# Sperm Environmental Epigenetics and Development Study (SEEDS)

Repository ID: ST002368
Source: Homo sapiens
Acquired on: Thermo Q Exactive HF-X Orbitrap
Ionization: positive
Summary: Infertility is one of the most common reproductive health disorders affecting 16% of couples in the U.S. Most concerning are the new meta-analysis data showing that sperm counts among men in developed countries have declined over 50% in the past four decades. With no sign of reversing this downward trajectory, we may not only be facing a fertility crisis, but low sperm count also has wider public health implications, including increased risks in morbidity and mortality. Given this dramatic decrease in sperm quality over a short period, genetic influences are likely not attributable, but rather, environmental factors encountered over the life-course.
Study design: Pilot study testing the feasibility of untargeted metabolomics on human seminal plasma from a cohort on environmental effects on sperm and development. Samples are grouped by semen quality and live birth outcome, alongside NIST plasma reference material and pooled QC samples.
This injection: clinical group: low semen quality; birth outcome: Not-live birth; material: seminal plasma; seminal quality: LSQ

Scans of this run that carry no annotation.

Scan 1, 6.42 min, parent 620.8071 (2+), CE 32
WEAK (0-5%):
86.097,93.045,111.075,112.087,143.082,188.103,195.088,237.135,312.168,569.293,583.791,611.803,630.283,743.366,901.454,1001.523
MEDIUM (5-20%):
130.066,159.092,216.098,583.292,612.296,929.447,1000.523,1028.520,1029.521
STRONG (20-50%):
213.098
VERY STRONG (50-100%):
110.071,620.808

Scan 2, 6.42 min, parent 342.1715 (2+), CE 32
WEAK (0-5%):
87.100,138.091,159.076,184.094,187.072,201.156,251.150,324.653,456.224
MEDIUM (5-20%):
88.040,141.103,156.102,157.080,183.113,202.126,229.118,269.162,340.199
STRONG (20-50%):
86.097,110.072,455.225
VERY STRONG (50-100%):
156.077,201.124

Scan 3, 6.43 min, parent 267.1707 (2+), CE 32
WEAK (0-5%):
60.045,84.081,109.064,193.134,199.151,226.158,235.665,243.672,249.049,258.166,332.223,360.256,378.265,416.300
MEDIUM (5-20%):
90.055,110.072,120.081,154.084,235.162,415.296
STRONG (20-50%):
244.669
VERY STRONG (50-100%):
244.168,267.170

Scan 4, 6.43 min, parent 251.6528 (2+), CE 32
MEDIUM (5-20%):
99.092,112.087,132.102,142.086,177.055,188.971,199.131,206.981,218.981,229.156,236.993,239.151,271.180,274.187,289.205,311.184,336.171,387.271
STRONG (20-50%):
70.065,72.081,86.097,88.039,127.087,152.071,175.119,234.135
VERY STRONG (50-100%):
187.108,288.203

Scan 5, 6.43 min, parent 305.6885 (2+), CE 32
MEDIUM (5-20%):
81.070,84.081,102.055,130.050,146.082,151.118,162.092,165.115,200.154,218.869,220.885,242.173,256.172,265.175,273.678,278.675,287.170,287.678,297.625,399.296,427.291
STRONG (20-50%):
84.045,241.673,253.121,255.670,264.675,297.184
VERY STRONG (50-100%):
296.684

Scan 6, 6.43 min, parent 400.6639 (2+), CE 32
WEAK (0-5%):
56.100,57.296,58.506,72.266,73.708,84.044,102.055,156.077,184.999,188.073,238.356,340.119,374.022,688.217
MEDIUM (5-20%):
69.070,72.081,84.081,139.088,253.094,368.121,483.143,687.234
STRONG (20-50%):
110.072
VERY STRONG (50-100%):
86.096

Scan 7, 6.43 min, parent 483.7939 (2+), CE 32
MEDIUM (5-20%):
70.065,72.080,81.070,84.045,95.061,129.103,130.087,156.077,201.122,350.234,421.280,426.273,430.283,434.297,439.292,439.792,443.786,444.288,453.297,474.785,479.313
STRONG (20-50%):
84.081,86.097,110.071,452.793,462.302
VERY STRONG (50-100%):
461.799,483.794

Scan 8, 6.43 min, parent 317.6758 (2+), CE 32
MEDIUM (5-20%):
81.070,84.044,91.054,129.068,129.102,176.083,185.096,199.112,201.129,217.122,231.139,248.116,279.172,291.157,309.176
STRONG (20-50%):
84.081,136.076,221.102,249.095,284.178,290.662,297.187,299.664,308.676,315.195
VERY STRONG (50-100%):
110.072,156.077,267.109

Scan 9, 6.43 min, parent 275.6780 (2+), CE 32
MEDIUM (5-20%):
86.096,95.086,135.082,187.095,230.139,234.148,234.660,235.161,244.169,252.677,257.667,258.144,260.904,266.158,266.671,267.165,267.635,334.237
STRONG (20-50%):
84.081,90.055,243.671,257.153,275.680,415.296,418.298,464.328
VERY STRONG (50-100%):
60.045,463.316

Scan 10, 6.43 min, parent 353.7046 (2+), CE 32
WEAK (0-5%):
136.075,246.174,344.180
MEDIUM (5-20%):
84.045,84.081,88.039,113.071,129.103,130.049,141.067,201.125,247.107,255.179,255.679,269.167,278.181,286.681,310.189,345.198,407.159
STRONG (20-50%):
86.096,110.072,156.078,264.183,287.688,344.701
VERY STRONG (50-100%):
287.186,353.706

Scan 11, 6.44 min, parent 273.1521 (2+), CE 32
MEDIUM (5-20%):
81.070,84.081,93.070,122.072,150.067,159.117,178.060,201.128,202.912,218.868,220.883,235.638,240.889,255.142,264.650,279.176,298.190,316.201,470.263
STRONG (20-50%):
167.093,258.900,264.147,315.196
VERY STRONG (50-100%):
110.071,156.077,195.087,213.098,297.184

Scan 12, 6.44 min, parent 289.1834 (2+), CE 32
STRONG (20-50%):
70.065,72.082,80.858,81.070,84.080,87.055,88.039,90.977,132.102,175.118,178.511,201.121,227.656,248.657,266.160,266.665,279.659,282.144
VERY STRONG (50-100%):
86.097,110.071,146.095,156.078,257.668,271.155,280.688

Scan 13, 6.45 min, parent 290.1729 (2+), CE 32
STRONG (20-50%):
70.065,93.071,110.072,135.082,137.096,168.620,175.116,218.872,227.164,228.160,236.167,237.663,250.169,257.664,258.672,259.172,263.157,272.671,278.211,281.674,337.262
VERY STRONG (50-100%):
114.103,237.161,246.165,258.167,272.163,280.688,281.167

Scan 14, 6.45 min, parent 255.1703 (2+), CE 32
WEAK (0-5%):
69.070,168.627,201.168,214.157
MEDIUM (5-20%):
55.055,70.065,112.087,114.103,145.124,159.120,166.130,167.118,174.126,181.115,188.123,190.122,215.667,223.163,224.673,228.155,246.667,255.172
STRONG (20-50%):
168.126,215.165,224.170,237.661,246.165
VERY STRONG (50-100%):
237.160

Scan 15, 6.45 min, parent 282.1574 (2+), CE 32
MEDIUM (5-20%):
74.060,93.070,120.065,122.071,150.067,159.118,178.061,201.127,253.879,255.141,264.652,279.174,285.008,298.189,316.197,415.291,463.315,470.265
STRONG (20-50%):
167.093,250.660,264.149,300.063,315.196
VERY STRONG (50-100%):
110.072,156.077,195.088,213.098,297.186

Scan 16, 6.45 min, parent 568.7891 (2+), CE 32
MEDIUM (5-20%):
84.045,84.081,86.097,112.088,114.055,136.075,141.066,195.115,201.124,229.118,239.150,241.132,532.274,538.752,547.275,560.276,669.328,760.378,799.372,898.443
STRONG (20-50%):
113.071,156.077,240.135,798.373,897.444
VERY STRONG (50-100%):
110.071,212.140,568.788

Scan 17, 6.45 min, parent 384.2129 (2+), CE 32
WEAK (0-5%):
60.056,69.070,71.049,72.081,84.045,95.060,110.071,116.071,158.093,159.117,169.101,187.112,304.164,334.238,366.201,415.199,418.257,436.266,547.302,593.303,611.321
MEDIUM (5-20%):
70.065,112.087,175.119,319.163,375.709
VERY STRONG (50-100%):
375.208,384.213

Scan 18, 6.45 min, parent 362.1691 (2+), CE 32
MEDIUM (5-20%):
70.029,70.066,84.044,84.081,88.040,96.045,99.081,101.071,107.049,169.063,169.471,246.629,275.102,292.130,304.135,305.162,390.135
STRONG (20-50%):
87.055,90.056,110.071,113.072,136.076,246.125,247.107,389.148,407.159
VERY STRONG (50-100%):
86.097,141.066

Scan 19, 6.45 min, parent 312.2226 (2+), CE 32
MEDIUM (5-20%):
58.065,81.070,86.096,98.096,135.080,156.078,166.061,205.124,209.136,263.706,272.219,272.716,281.724,290.231,303.673,338.141,385.204,503.310
STRONG (20-50%):
84.081,110.071,213.098,237.133,281.052,281.224
VERY STRONG (50-100%):
112.112,129.139,203.223,299.062

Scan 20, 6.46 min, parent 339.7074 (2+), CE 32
MEDIUM (5-20%):
84.081,130.050,228.157,247.180,256.685,265.691,271.193,279.687,287.690,294.195,302.192,307.697,316.189,322.191,331.201,466.315
STRONG (20-50%):
110.072,156.077,256.186,265.191,279.189,288.695,311.698,316.702,330.703
VERY STRONG (50-100%):
288.193,311.197,339.707

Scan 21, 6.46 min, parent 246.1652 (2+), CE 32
WEAK (0-5%):
180.125
MEDIUM (5-20%):
55.055,69.070,70.065,86.096,112.087,114.103,145.123,159.121,166.129,167.118,168.126,174.126,181.115,183.912,188.123,201.168,206.159,214.157,215.666,217.955,223.163,224.170,228.155
STRONG (20-50%):
215.165,237.661,246.167
VERY STRONG (50-100%):
237.160

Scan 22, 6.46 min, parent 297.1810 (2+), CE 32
WEAK (0-5%):
73.046,81.070,84.080,87.055,99.080,225.041,227.151,235.655,250.147,258.660,267.001,279.172,298.983,479.306
MEDIUM (5-20%):
226.650,265.021,283.031,300.063
STRONG (20-50%):
281.051
VERY STRONG (50-100%):
299.062

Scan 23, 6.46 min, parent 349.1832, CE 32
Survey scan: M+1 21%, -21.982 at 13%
WEAK (0-5%):
84.080
VERY STRONG (50-100%):
349.183

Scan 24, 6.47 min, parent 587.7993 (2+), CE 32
MEDIUM (5-20%):
101.072,102.055,119.082,156.077,187.145,201.125,230.114,245.073,319.139,568.077,570.301,570.481,570.683,576.280,576.485,579.679,579.880,580.086,583.284,583.697,707.348
STRONG (20-50%):
84.081,129.102,136.076
VERY STRONG (50-100%):
84.045,86.097,110.072,120.081

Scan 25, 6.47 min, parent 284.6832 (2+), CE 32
WEAK (0-5%):
55.054,60.044,67.055,81.070,84.959,86.097,125.096,156.077,188.101,211.133,216.403,243.154,249.097,275.672,437.228
MEDIUM (5-20%):
84.081,95.086,100.112,110.071,141.091,235.156,257.151,257.655,266.159,266.664,275.168
STRONG (20-50%):
138.053
VERY STRONG (50-100%):
188.069

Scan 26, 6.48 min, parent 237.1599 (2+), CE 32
MEDIUM (5-20%):
55.055,69.070,73.047,117.091,159.120,174.953,175.117,181.114,201.168,204.964,206.159,228.653
STRONG (20-50%):
70.065,112.088,114.103,145.124,166.130,167.117,174.127,188.123,207.070,214.158,215.165,222.980,223.162,228.155
VERY STRONG (50-100%):
223.063,237.157

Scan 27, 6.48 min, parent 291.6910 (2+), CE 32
MEDIUM (5-20%):
84.081,116.071,130.086,219.871,220.883,237.166,250.680,259.684,261.890,274.186,277.925,283.192,291.687,352.251,418.300,437.307,445.317,464.318,482.329
STRONG (20-50%):
56.050,84.045,218.869,273.679,282.686,436.304
VERY STRONG (50-100%):
74.060,463.318,481.328

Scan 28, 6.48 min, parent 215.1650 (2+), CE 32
MEDIUM (5-20%):
55.055,69.070,72.081,84.960,97.077,110.085,111.092,117.091,123.092,124.100,131.129,152.131,166.631,168.925,180.125,182.902,182.937,184.914,187.025,200.949,201.044
STRONG (20-50%):
114.103,145.124,159.120,201.168,412.298
VERY STRONG (50-100%):
166.129,215.165

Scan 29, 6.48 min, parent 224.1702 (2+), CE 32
WEAK (0-5%):
114.102,149.961,159.118,175.134,206.102,210.014,215.665,430.315
MEDIUM (5-20%):
168.126,208.034,215.166,227.042,228.022
STRONG (20-50%):
224.170
VERY STRONG (50-100%):
226.044

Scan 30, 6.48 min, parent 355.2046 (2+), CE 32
WEAK (0-5%):
416.286,435.298,591.349
MEDIUM (5-20%):
84.081,102.055,110.072,140.071,168.065,185.092,231.097,237.159,306.669,315.671,346.199,350.235,366.201,461.299,480.314,590.349,609.355
STRONG (20-50%):
56.050,203.103,355.203,434.290
VERY STRONG (50-100%):
74.060,84.044,479.312,608.356

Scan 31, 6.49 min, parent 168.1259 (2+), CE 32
MEDIUM (5-20%):
55.935,70.065,76.933,84.959,93.947,94.944,104.948,105.935,106.964,107.951,119.951,120.958,125.962,126.055,136.954,153.969,154.966,168.127
STRONG (20-50%):
71.930,72.937,75.936,89.940,93.935,104.964
VERY STRONG (50-100%):
90.948,102.948,106.944,108.959

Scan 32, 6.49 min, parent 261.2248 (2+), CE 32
WEAK (0-5%):
98.097,99.080,184.107,220.880,226.116,394.314
MEDIUM (5-20%):
58.066,81.069,86.032,102.092,147.115,201.180,202.116,203.106,215.179,224.182,243.666,244.129,302.786,464.388
STRONG (20-50%):
84.081,85.029,112.113,129.102,253.214,393.311
VERY STRONG (50-100%):
252.717,261.226

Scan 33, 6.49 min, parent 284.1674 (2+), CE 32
MEDIUM (5-20%):
125.096,138.053,211.134,235.155,251.669,266.664,286.017,437.222
STRONG (20-50%):
99.080,141.091,156.077,257.656,275.675,450.259,461.308,479.312
VERY STRONG (50-100%):
60.045,81.070,84.081,95.086,100.112,110.072,188.069,257.152,265.667,266.161,274.675,275.170

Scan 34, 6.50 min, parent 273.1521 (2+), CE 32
MEDIUM (5-20%):
81.070,93.070,122.071,131.086,150.068,159.117,178.061,181.103,185.097,201.128,203.628,214.101,235.638,255.140,258.903,264.650,279.177,298.188,316.200,470.269
STRONG (20-50%):
167.093,195.087,264.146,315.196
VERY STRONG (50-100%):
110.071,156.077,213.098,297.185

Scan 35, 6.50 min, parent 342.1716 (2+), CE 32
WEAK (0-5%):
84.081,138.092,157.079,159.074,184.095,187.071,267.144,291.169,314.169,324.653,332.686,437.217,454.236,456.230
MEDIUM (5-20%):
88.039,134.044,141.102,156.102,183.114,202.125,229.119,269.163,340.197
STRONG (20-50%):
86.097,110.071,455.227
VERY STRONG (50-100%):
156.077,201.124

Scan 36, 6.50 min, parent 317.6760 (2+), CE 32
MEDIUM (5-20%):
74.477,81.070,99.081,117.069,121.152,167.091,178.064,185.096,195.087,291.153,299.199,300.160,302.783,308.673,309.168,339.191
STRONG (20-50%):
84.044,84.081,213.097,221.102,249.100,251.156,267.108,297.187,315.193
VERY STRONG (50-100%):
110.072,156.077

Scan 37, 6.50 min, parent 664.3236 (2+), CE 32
WEAK (0-5%):
115.050,130.066,156.077,157.061,195.088,237.133,312.167,612.806,627.305,653.112,653.360,655.318,655.818,717.320,830.411,988.484,1017.489,1088.552
MEDIUM (5-20%):
159.092,202.083,626.807,1016.480,1087.555,1115.552,1116.530
STRONG (20-50%):
213.098
VERY STRONG (50-100%):
110.072,664.324

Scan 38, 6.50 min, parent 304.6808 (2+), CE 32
MEDIUM (5-20%):
99.081,102.055,162.092,220.884,231.679,240.681,254.664,263.673,264.170,278.159,281.172,287.178,295.180,296.173,332.229,416.291,433.310,492.275
STRONG (20-50%):
81.070,84.081,148.061,218.870,272.674,286.671,295.676
VERY STRONG (50-100%):
84.044,130.050,415.294

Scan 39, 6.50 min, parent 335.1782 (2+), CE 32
WEAK (0-5%):
220.136,326.671
MEDIUM (5-20%):
81.070,84.081,107.050,120.066,156.077,192.103,261.063,289.172,289.676,299.201,303.675,317.209,325.685,332.222,350.234,514.279
STRONG (20-50%):
110.071,119.049,123.044,147.044,165.056,280.169,303.170,312.678,326.172
VERY STRONG (50-100%):
312.176

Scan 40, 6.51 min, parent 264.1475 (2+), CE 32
WEAK (0-5%):
71.068,110.072,118.075,122.088,195.088,233.148,242.152,256.149,297.187
MEDIUM (5-20%):
70.065,156.077,213.096
VERY STRONG (50-100%):
116.071,117.074,120.081,121.084

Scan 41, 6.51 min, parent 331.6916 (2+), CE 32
MEDIUM (5-20%):
76.699,81.069,130.051,150.030,156.078,157.105,185.094,203.826,213.096,228.157,295.163,297.183,313.685,314.215
STRONG (20-50%):
70.065,84.081,175.119,313.179,315.196,322.688,331.693
VERY STRONG (50-100%):
110.072,156.594,312.178

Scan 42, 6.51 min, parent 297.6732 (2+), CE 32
MEDIUM (5-20%):
84.081,88.039,99.008,99.081,134.045,208.151,236.158,239.144,240.648,249.651,259.158,265.021,267.000,282.049,284.031
STRONG (20-50%):
81.070,87.055,227.151,235.654,250.144,258.657,283.031,288.667,415.296,479.307
VERY STRONG (50-100%):
226.649,281.051,300.062

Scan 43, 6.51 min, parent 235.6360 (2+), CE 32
STRONG (20-50%):
60.027,85.022,95.060,104.211,109.064,110.071,128.936,189.043,204.638,204.985,247.498
VERY STRONG (50-100%):
84.960,148.591,155.599,160.592,207.056,221.979,226.650

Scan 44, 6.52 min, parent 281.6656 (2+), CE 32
WEAK (0-5%):
51.148,69.402,178.060,208.879,235.869,379.637,404.142
MEDIUM (5-20%):
84.081,167.092,195.088,220.632,249.141,253.879,255.143,263.147,264.146,265.020,272.662,273.156,281.668,297.187,302.771,315.193
STRONG (20-50%):
110.071,156.077,213.097,300.061
VERY STRONG (50-100%):
299.062

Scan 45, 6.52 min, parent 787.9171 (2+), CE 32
MEDIUM (5-20%):
130.050,144.066,210.114,216.098,260.162,714.860,739.895,745.893,769.904,770.403,779.913,831.435,891.466
STRONG (20-50%):
126.055,138.055,147.077,201.123,314.084,674.349,740.392,760.914,761.399,787.917,831.099
VERY STRONG (50-100%):
110.072,129.103,778.918,779.407

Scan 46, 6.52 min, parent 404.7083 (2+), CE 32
MEDIUM (5-20%):
69.070,87.055,88.039,111.074,129.102,130.050,133.840,136.075,147.077,166.061,201.124,209.140,228.116,253.092,273.138,301.129,302.130,313.672,438.698,479.482,479.736,479.982
STRONG (20-50%):
72.081,74.060,84.045,84.081,86.097
VERY STRONG (50-100%):
110.072

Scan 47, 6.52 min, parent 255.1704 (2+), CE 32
MEDIUM (5-20%):
64.113,68.891,70.065,102.029,114.103,137.354,166.129,168.127,174.130,188.123,205.020,224.171,225.045,246.667,454.997
STRONG (20-50%):
180.979,215.165,223.027,237.663,240.994,246.164
VERY STRONG (50-100%):
237.161

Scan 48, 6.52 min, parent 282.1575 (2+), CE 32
MEDIUM (5-20%):
55.200,56.050,84.080,99.081,167.093,175.118,208.310,250.149,250.658,255.140,264.661,268.001,273.166,285.008,315.202,492.060
STRONG (20-50%):
81.070,110.072,156.078,195.089,213.099,223.029,253.882,264.151,272.671,297.189
VERY STRONG (50-100%):
273.666,300.062

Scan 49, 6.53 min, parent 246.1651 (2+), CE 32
WEAK (0-5%):
187.095,188.123,219.868,302.769
MEDIUM (5-20%):
70.065,74.060,85.028,86.097,87.100,114.103,120.081,126.053,165.902,167.918,168.126,168.924,185.928,203.939,215.165,231.970,236.652,237.663
STRONG (20-50%):
199.943,201.924,213.960,217.954,237.160
VERY STRONG (50-100%):
183.912

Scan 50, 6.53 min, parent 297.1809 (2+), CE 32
WEAK (0-5%):
81.071,84.081,134.045,199.146,208.153,236.156,239.139,249.650,259.159,433.308,434.297
MEDIUM (5-20%):
87.055,88.040,99.008,227.150,235.655,240.646,250.144,258.658,265.021,283.031,288.668,300.062,415.293,479.314
STRONG (20-50%):
226.649,281.052
VERY STRONG (50-100%):
299.062

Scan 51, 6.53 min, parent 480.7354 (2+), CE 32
WEAK (0-5%):
72.081,86.097,110.072,120.068,187.107,192.139,193.137,223.145,224.147,333.229
MEDIUM (5-20%):
84.081,237.160,238.163,350.228,351.236,417.283,434.296,436.300,462.307
VERY STRONG (50-100%):
435.294
